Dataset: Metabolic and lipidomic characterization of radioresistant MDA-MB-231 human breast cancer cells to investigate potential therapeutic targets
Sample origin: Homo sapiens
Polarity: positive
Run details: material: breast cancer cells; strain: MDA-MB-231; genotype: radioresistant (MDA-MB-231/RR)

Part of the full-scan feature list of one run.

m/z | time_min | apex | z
670.6 | 1.76 | 2.3e4 | -
898.0 | 1.76 | 2.1e4 | -
806.9 | 1.76 | 2.0e4 | -
684.2 | 1.76 | 3.3e4 | -
671.3 | 1.76 | 2.1e4 | -
826.9 | 1.76 | 2.0e4 | -
627.2 | 1.76 | 2.7e4 | -
642.0 | 1.76 | 2.4e4 | -
1037.2 | 1.76 | 2.3e4 | -
746.8 | 1.76 | 2.3e4 | -
822.7 | 1.76 | 2.1e4 | -
791.4 | 1.76 | 2.0e4 | -
808.6 | 1.77 | 3.4e4 | -
577.3 | 1.77 | 2.7e4 | -
827.1 | 1.77 | 2.3e4 | -
583.0 | 1.77 | 2.1e4 | 1
1033.4 | 1.77 | 2.1e4 | -
746.6 | 1.77 | 3.7e4 | 1
594.1 | 1.77 | 3.6e4 | -
596.0 | 1.77 | 2.3e4 | 1
821.6 | 1.77 | 2.2e4 | -
590.8 | 1.77 | 2.0e4 | -
1014.6 | 1.77 | 3.6e4 | -
816.4 | 1.77 | 3.0e4 | -
794.5 | 1.77 | 2.6e4 | -
810.6 | 1.77 | 2.4e4 | -
735.2 | 1.77 | 2.3e4 | -
791.0 | 1.77 | 2.2e4 | 1
642.9 | 1.77 | 2.1e4 | -
622.8 | 1.77 | 2.0e4 | -
706.8 | 1.77 | 2.0e4 | -
734.5 | 1.77 | 3.0e4 | -
834.4 | 1.77 | 2.7e4 | -
1040.0 | 1.77 | 2.5e4 | 1
826.3 | 1.77 | 2.3e4 | 1
480.6 | 1.77 | 2.1e4 | -
1055.7 | 1.77 | 2.1e4 | 1
747.1 | 1.77 | 2.0e4 | -
768.2 | 1.77 | 2.0e4 | -
812.7 | 1.77 | 2.0e4 | -
